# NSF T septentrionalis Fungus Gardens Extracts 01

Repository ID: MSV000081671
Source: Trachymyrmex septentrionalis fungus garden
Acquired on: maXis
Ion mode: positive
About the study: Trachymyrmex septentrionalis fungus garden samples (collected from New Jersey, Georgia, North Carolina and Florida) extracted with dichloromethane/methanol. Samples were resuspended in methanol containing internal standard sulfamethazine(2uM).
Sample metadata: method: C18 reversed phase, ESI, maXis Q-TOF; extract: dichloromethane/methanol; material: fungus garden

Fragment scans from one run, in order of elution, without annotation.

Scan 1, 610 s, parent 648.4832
286.1440 100
378.2265 99
406.2210 40
350.1620 34
490.3533 30
360.2174 29
322.1661 28
304.1553 20
287.1474 19
276.1594 19
245.1144 16
434.2937 16
190.1223 16
518.3496 15
226.1271 14
407.2319 14
648.4875 13
258.1471 10
491.3620 10
462.2796 10
305.1671 9
281.1429 9
416.2722 9
332.2212 9
227.1250 9
193.1353 9
379.2307 8
380.2363 8
509.4472 6
646.6251 6
469.3394 6
519.3650 6
242.1217 6
191.1276 6
277.1603 6
246.1155 5

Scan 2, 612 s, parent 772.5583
449.3260 100
283.2640 64
687.4825 54
431.3183 42
450.3321 42
184.0743 39
475.3453 25
221.1618 20
373.2668 20
688.4852 20
414.3039 19
363.2605 19
195.0150 17
432.3185 16
305.2072 15
181.1230 13
451.3387 13
670.4750 13
345.2787 12
307.2261 12
345.2379 11
247.1687 11
669.4751 11
513.3599 11
413.3071 11
239.2380 10
323.2202 10
232.0546 10
321.1339 9
772.5617 9
702.4981 9
279.2098 8
364.2572 8
615.5273 8
237.1531 8
247.2184 8

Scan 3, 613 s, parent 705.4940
551.5028 100
552.5027 42
431.3214 24
691.4960 22
345.2440 20
193.1592 17
239.1632 17
703.5147 13
449.3288 12
702.4294 11
589.5169 10
290.1370 10
244.1318 10
261.1809 10
277.1785 9
305.2047 9
246.1472 9
703.4478 8
377.3132 8
284.3127 8
413.3048 7
221.1505 7
590.5358 7
191.1459 7
278.2001 7
348.1908 7
195.0002 7
373.2738 7
594.3796 7
222.1593 7
475.3503 6
355.2707 6
553.5008 6
197.1886 6
605.5358 6
362.2733 6

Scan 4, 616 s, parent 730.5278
730.5198 100
237.0762 53
239.0919 46
728.5090 27
195.0025 26
294.1345 24
551.5057 15
477.3179 10
727.4528 10
574.4780 10
295.1390 10
535.4819 9
573.4767 8
671.4589 8
452.4967 7
351.2181 7
575.5084 6
247.0597 6
276.1361 6
257.2334 6
621.3442 6
728.6249 6
257.1052 6
391.2936 6
219.1537 6
618.3903 6
313.1474 5
727.5186 5
204.0670 5
221.0836 5
238.0919 5
327.1111 5
631.5726 5
366.3934 5
340.2158 5
622.3760 5

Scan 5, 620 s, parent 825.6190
334.1638 100
352.1758 61
288.1555 19
306.1700 19
316.1539 17
335.1686 17
353.1823 17
260.1639 10
270.1498 9
823.5912 8
464.2913 7
480.3280 7
770.5568 7
336.1631 6
317.1567 6
569.4304 6
495.3761 5
354.1781 5
509.2799 5
307.1529 5
350.1565 4
649.4770 4
465.3027 4
307.1763 4
289.1613 3
333.1507 3
510.2773 3
642.7286 3
261.1715 3
641.5117 3
219.0922 3
310.2839 3
498.3506 3
473.3028 3
279.1537 3
410.3926 3

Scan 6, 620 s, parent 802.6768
283.2639 100
309.2788 79
310.2827 22
284.2650 10
650.4759 6
649.4758 4
285.2708 4
311.2853 4
619.4540 4
769.5192 3
184.0635 3
316.1588 3
523.4790 3
275.2689 2
677.4958 2
284.9644 2
546.4238 2
209.1553 2
674.5909 2
800.6338 2
538.5010 2
493.4586 2
261.1884 2
520.3354 2
691.4786 2
800.5685 2
575.4949 2
345.2203 2
353.3031 2
523.3157 2
315.1503 2
317.1267 2
425.4081 2
744.4752 2
473.3065 2
487.3807 2

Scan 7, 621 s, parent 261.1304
261.1304 100
173.1045 12
220.1052 11
183.0930 11
218.1945 5

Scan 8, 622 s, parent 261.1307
261.1310 100
219.1314 16
214.2113 16
182.1060 14
183.0877 13
167.0690 12
202.1601 11
184.1026 11
251.9050 11

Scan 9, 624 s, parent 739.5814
308.1487 100
599.5031 51
290.1398 22
600.5028 21
309.1542 20
737.5942 14
244.1312 8
737.4731 8
280.1550 7
234.1473 7
251.0928 7
601.5056 6
306.1360 6
262.1419 6
288.1248 4
263.2339 4
216.1379 4
326.1623 4
198.9705 4
337.2738 3
272.1299 3
278.1414 3
220.2025 3
306.2790 3
324.1421 3
217.1232 3
291.1389 2
263.1452 2
409.3869 2
246.1168 2
260.1340 2
575.5109 2
281.1593 2
218.1569 2
235.1639 2
310.1544 2

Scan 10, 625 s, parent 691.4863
565.3459 100
551.5083 90
691.4836 80
579.3590 70
523.4624 70
327.0793 48
566.3490 46
453.2298 44
439.2088 41
552.5074 37
454.2309 34
575.5046 32
689.6636 32
537.4910 31
577.5264 29
576.5121 29
580.3571 24
538.4916 23
481.4225 21
551.3242 20
689.5250 19
282.2777 18
237.2155 18
546.1902 18
193.1615 17
229.9907 17
553.5410 16
395.3788 16
313.2700 16
563.3170 16
539.4858 15
552.3710 15
225.2224 15
351.2574 15
639.5391 14
440.2014 14

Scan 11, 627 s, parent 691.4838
551.5042 100
691.4823 96
565.3475 94
453.2152 70
579.3608 54
552.5107 54
454.2224 50
566.3551 50
523.4746 49
439.2017 46
580.3666 41
537.4889 36
689.5342 36
575.4998 33
327.0840 31
251.0562 26
282.2799 24
299.2585 24
577.5075 22
597.4942 20
578.5108 19
688.5771 19
688.5496 18
657.6402 18
551.3275 16
553.5095 16
567.3538 15
590.5139 15
319.1497 15
309.2029 14
423.3582 14
441.2140 14
225.2285 13
219.1366 13
421.3455 13
646.4396 13

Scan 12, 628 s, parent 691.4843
565.3469 100
691.4798 80
453.2188 44
551.4991 40
327.0822 24
566.3382 21
552.5082 18
575.5022 18
523.4698 17
579.3575 16
577.5121 15
454.2373 14
537.4800 13
439.1992 11
439.2286 10
689.4571 10
537.5170 10
580.3516 10
563.3133 9
576.4954 9
282.2722 8
299.2559 8
273.1909 7
597.4924 7
262.1046 7
590.5257 7
365.2894 7
552.3186 7
343.3372 7
227.1245 7
328.0799 7
410.1778 7
549.5059 7
394.3097 7
455.2229 6
471.2391 6
